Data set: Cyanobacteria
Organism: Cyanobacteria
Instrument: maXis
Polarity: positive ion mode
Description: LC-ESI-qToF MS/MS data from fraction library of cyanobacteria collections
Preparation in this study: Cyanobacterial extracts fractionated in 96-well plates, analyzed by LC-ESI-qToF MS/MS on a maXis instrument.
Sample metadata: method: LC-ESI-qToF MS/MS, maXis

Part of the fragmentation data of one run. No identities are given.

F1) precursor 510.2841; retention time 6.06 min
m/z 122.1140 ... 107; 140.0713 ... 94; 178.0826 ... 107; 191.0673 ... 101; 191.0898 ... 99; 192.9675 ... 126; 221.0952 ... 99; 232.0922 ... 257; 239.0506 ... 107; 251.1084 ... 156; 255.1351 ... 94; 278.1784 ... 120; 279.1951 ... 103; 285.1021 ... 122; 289.9313 ... 88; 292.1156 ... 572; 300.1486 ... 81; 325.0429 ... 86; 325.7502 ... 92; 327.0590 ... 103; 333.0974 ... 96; 334.1298 ... 103; 356.1740 ... 84; 360.1789 ... 122; 395.0751 ... 171; 397.0584 ... 114; 414.0959 ... 92; 431.0520 ... 304; 432.2564 ... 84; 433.0453 ... 347; 450.2556 ... 184; 492.2774 ... 148; 507.3013 ... 96; 507.8148 ... 195; 508.2522 ... 176; 510.2826 ... 999

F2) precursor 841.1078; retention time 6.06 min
m/z 107.0867 ... 35; 179.1252 ... 38; 235.8305 ... 40; 245.1946 ... 34; 263.1224 ... 80; 263.3188 ... 31; 285.1005 ... 175; 286.1004 ... 37; 289.2542 ... 30; 310.1263 ... 32; 337.1269 ... 35; 345.7025 ... 37; 395.0686 ... 271; 397.0645 ... 149; 399.0697 ... 61; 431.0487 ... 999; 431.2887 ... 45; 432.0503 ... 267; 433.0461 ... 977; 434.0496 ... 195; 434.2432 ... 112; 435.0414 ... 350; 436.0334 ... 47; 436.2429 ... 33; 489.1688 ... 44; 823.8281 ... 35; 839.1074 ... 31

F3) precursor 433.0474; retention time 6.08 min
m/z 107.0867 ... 49; 128.9819 ... 46; 166.0929 ... 53; 170.0975 ... 46; 215.0090 ... 58; 226.1218 ... 48; 226.9440 ... 44; 246.9555 ... 47; 253.0635 ... 45; 263.1242 ... 299; 282.1125 ... 53; 283.1822 ... 44; 285.1039 ... 135; 286.1045 ... 43; 288.1245 ... 43; 301.1428 ... 51; 306.7430 ... 53; 319.0995 ... 46; 322.1145 ... 43; 341.2469 ... 63; 391.2170 ... 100; 395.0733 ... 610; 396.0717 ... 157; 397.0689 ... 289; 398.0760 ... 124; 399.0878 ... 84; 401.2654 ... 46; 402.2547 ... 46; 409.2180 ... 50; 410.2252 ... 45; 412.1866 ... 44; 430.9375 ... 58; 431.0482 ... 999; 431.2540 ... 44; 431.2711 ... 51; 433.0445 ... 861

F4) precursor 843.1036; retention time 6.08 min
m/z 161.0961 ... 76; 226.9485 ... 67; 263.1200 ... 207; 264.1268 ... 73; 285.1008 ... 165; 286.1022 ... 100; 287.1226 ... 70; 294.7907 ... 70; 331.0954 ... 74; 339.0958 ... 112; 357.1035 ... 95; 371.1680 ... 79; 395.0753 ... 369; 396.0688 ... 150; 397.0695 ... 225; 399.0679 ... 142; 399.1512 ... 73; 413.4442 ... 87; 431.0482 ... 872; 432.0491 ... 230; 433.0457 ... 999; 434.0472 ... 249; 434.2478 ... 204; 435.0427 ... 310; 435.0872 ... 70; 435.2486 ... 131; 436.0399 ... 141; 451.1533 ... 81; 501.1883 ... 70; 516.2889 ... 76; 625.7514 ... 89; 705.3191 ... 78; 720.6077 ... 70; 772.9142 ... 76; 777.2638 ... 78; 824.0796 ... 81

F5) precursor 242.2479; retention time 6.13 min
m/z 109.1020 ... 67; 111.0753 ... 59; 125.1322 ... 56; 132.9837 ... 60; 140.9417 ... 76; 144.0635 ... 68; 154.9591 ... 53; 158.0289 ... 69; 158.9233 ... 67; 162.1206 ... 68; 162.9706 ... 112; 163.0697 ... 60; 163.9885 ... 53; 170.0741 ... 57; 171.1184 ... 57; 177.0270 ... 60; 177.0640 ... 59; 181.0641 ... 65; 183.0690 ... 129; 183.1105 ... 65; 183.1779 ... 61; 185.1145 ... 76; 188.0913 ... 64; 190.0918 ... 75; 195.0798 ... 70; 195.1715 ... 73; 197.0975 ... 60; 201.1819 ... 109; 203.1081 ... 73; 211.0166 ... 55; 211.8628 ... 57; 214.9183 ... 68; 219.1904 ... 61; 222.0846 ... 69; 223.1233 ... 78; 242.2482 ... 999

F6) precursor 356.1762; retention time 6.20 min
m/z 114.0207 ... 52; 121.0693 ... 47; 121.0978 ... 56; 150.1364 ... 45; 159.0714 ... 43; 165.0505 ... 52; 167.0329 ... 46; 171.1112 ... 47; 173.0327 ... 56; 175.1282 ... 44; 181.0856 ... 49; 187.0582 ... 52; 189.0177 ... 47; 191.0681 ... 369; 191.1773 ... 90; 214.1799 ... 52; 215.1401 ... 41; 216.1016 ... 42; 220.9422 ... 46; 230.0983 ... 45; 235.1371 ... 48; 243.1482 ... 46; 252.1396 ... 56; 265.1432 ... 44; 275.2153 ... 42; 288.9200 ... 77; 292.2231 ... 45; 295.2041 ... 50; 298.0904 ... 44; 303.2333 ... 56; 312.1130 ... 47; 313.1563 ... 50; 328.1864 ... 50; 334.1732 ... 42; 353.2774 ... 45; 356.1742 ... 999

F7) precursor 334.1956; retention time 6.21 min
m/z 47.0687 ... 77; 91.0122 ... 77; 96.0899 ... 98; 105.0688 ... 212; 108.0961 ... 80; 109.1020 ... 82; 122.0967 ... 72; 123.1211 ... 72; 130.0622 ... 79; 133.0999 ... 132; 135.1155 ... 575; 148.0748 ... 116; 149.0944 ... 148; 157.9263 ... 72; 159.1186 ... 72; 161.0909 ... 98; 165.1272 ... 90; 177.1286 ... 787; 178.1323 ... 122; 190.1155 ... 79; 198.1551 ... 77; 209.1139 ... 72; 223.1292 ... 77; 230.1530 ... 164; 231.1519 ... 138; 235.1319 ... 422; 244.1744 ... 109; 253.1139 ... 72; 292.1380 ... 90; 298.2143 ... 626; 299.2181 ... 119; 323.0722 ... 84; 331.1495 ... 77; 331.2690 ... 82; 332.2218 ... 130; 334.1927 ... 999

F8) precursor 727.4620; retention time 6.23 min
m/z 107.9659 ... 57; 139.0814 ... 59; 178.0242 ... 56; 181.1902 ... 52; 212.1093 ... 51; 226.9455 ... 54; 239.0938 ... 50; 248.1203 ... 55; 259.2076 ... 47; 308.1842 ... 47; 318.1441 ... 51; 322.8329 ... 57; 339.1948 ... 60; 341.2010 ... 53; 349.2343 ... 50; 354.9330 ... 47; 363.9395 ... 55; 372.2213 ... 51; 386.3174 ... 55; 421.2914 ... 63; 429.2123 ... 53; 433.2750 ... 53; 463.2473 ... 49; 534.3244 ... 47; 585.3476 ... 50; 588.8969 ... 73; 590.2839 ... 51; 605.4471 ... 54; 610.2747 ... 50; 625.4578 ... 59; 679.2112 ... 47; 695.3857 ... 47; 706.3925 ... 52; 724.5261 ... 76; 725.4111 ... 89; 727.4592 ... 999

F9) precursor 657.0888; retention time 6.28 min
m/z 123.0838 ... 59; 127.1083 ... 58; 165.0993 ... 76; 168.0869 ... 59; 175.9485 ... 61; 182.0263 ... 106; 211.1280 ... 73; 216.9278 ... 63; 217.0862 ... 63; 222.1057 ... 70; 251.1133 ... 59; 264.0269 ... 307; 265.1673 ... 61; 309.2021 ... 59; 341.1994 ... 87; 359.2018 ... 65; 380.0678 ... 171; 380.1067 ... 70; 381.0656 ... 65; 382.0697 ... 194; 452.0943 ... 71; 453.0979 ... 99; 454.0908 ... 62; 477.6567 ... 67; 502.1561 ... 70; 549.0779 ... 59; 608.0704 ... 70; 614.3143 ... 59; 621.1058 ... 359; 622.1151 ... 82; 623.1052 ... 90; 623.2702 ... 59; 637.2618 ... 87; 653.4033 ... 67; 655.3743 ... 216; 657.0873 ... 999

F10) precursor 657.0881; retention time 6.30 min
m/z 115.0560 ... 50; 147.0802 ... 72; 147.1110 ... 45; 148.0176 ... 47; 149.0971 ... 48; 217.1124 ... 47; 219.1170 ... 50; 247.1683 ... 42; 264.0292 ... 248; 265.0310 ... 91; 273.2151 ... 46; 331.2187 ... 48; 341.1293 ... 45; 363.0821 ... 57; 371.0627 ... 51; 378.0873 ... 62; 380.0702 ... 135; 381.0759 ... 55; 382.0629 ... 93; 408.0675 ... 48; 453.0832 ... 60; 454.0894 ... 44; 470.3941 ... 50; 486.2374 ... 49; 493.5542 ... 46; 535.3233 ... 49; 556.4238 ... 48; 557.0436 ... 47; 577.1198 ... 53; 601.3456 ... 52; 621.1078 ... 181; 622.1063 ... 89; 623.1096 ... 102; 653.3903 ... 70; 655.3622 ... 45; 657.0853 ... 999

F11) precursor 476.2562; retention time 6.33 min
m/z 137.1051 ... 58; 164.0779 ... 52; 174.1078 ... 61; 192.9813 ... 57; 194.1609 ... 52; 199.1089 ... 52; 209.2090 ... 50; 243.1297 ... 52; 245.0108 ... 60; 286.1953 ... 60; 327.9342 ... 66; 339.1882 ... 52; 349.1747 ... 54; 352.1712 ... 53; 365.1706 ... 50; 370.8824 ... 50; 373.6779 ... 62; 374.2283 ... 51; 380.2469 ... 51; 380.3051 ... 57; 392.1718 ... 52; 398.2649 ... 275; 399.2830 ... 84; 416.2320 ... 168; 417.2315 ... 55; 418.2339 ... 134; 420.2094 ... 54; 434.1329 ... 52; 442.3314 ... 76; 444.1129 ... 55; 459.3275 ... 52; 460.3688 ... 73; 473.7242 ... 65; 474.2157 ... 83; 474.3119 ... 62; 476.2538 ... 999

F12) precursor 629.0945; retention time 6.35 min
m/z 105.0717 ... 70; 137.0632 ... 56; 151.9760 ... 55; 156.9874 ... 58; 159.0364 ... 52; 173.0878 ... 52; 222.0206 ... 173; 245.0856 ... 63; 261.1144 ... 56; 302.1798 ... 53; 317.2239 ... 53; 319.1599 ... 150; 331.2280 ... 89; 338.1692 ... 58; 358.1235 ... 52; 394.0817 ... 102; 410.0783 ... 154; 411.0963 ... 56; 412.0877 ... 58; 424.8990 ... 75; 459.2593 ... 66; 468.1909 ... 60; 496.2545 ... 65; 511.2229 ... 59; 523.0876 ... 52; 549.0867 ... 52; 551.2733 ... 52; 556.3625 ... 53; 565.4028 ... 61; 580.3506 ... 52; 593.1067 ... 153; 594.1198 ... 61; 595.1119 ... 189; 596.1217 ... 72; 611.3575 ... 78; 629.0950 ... 999
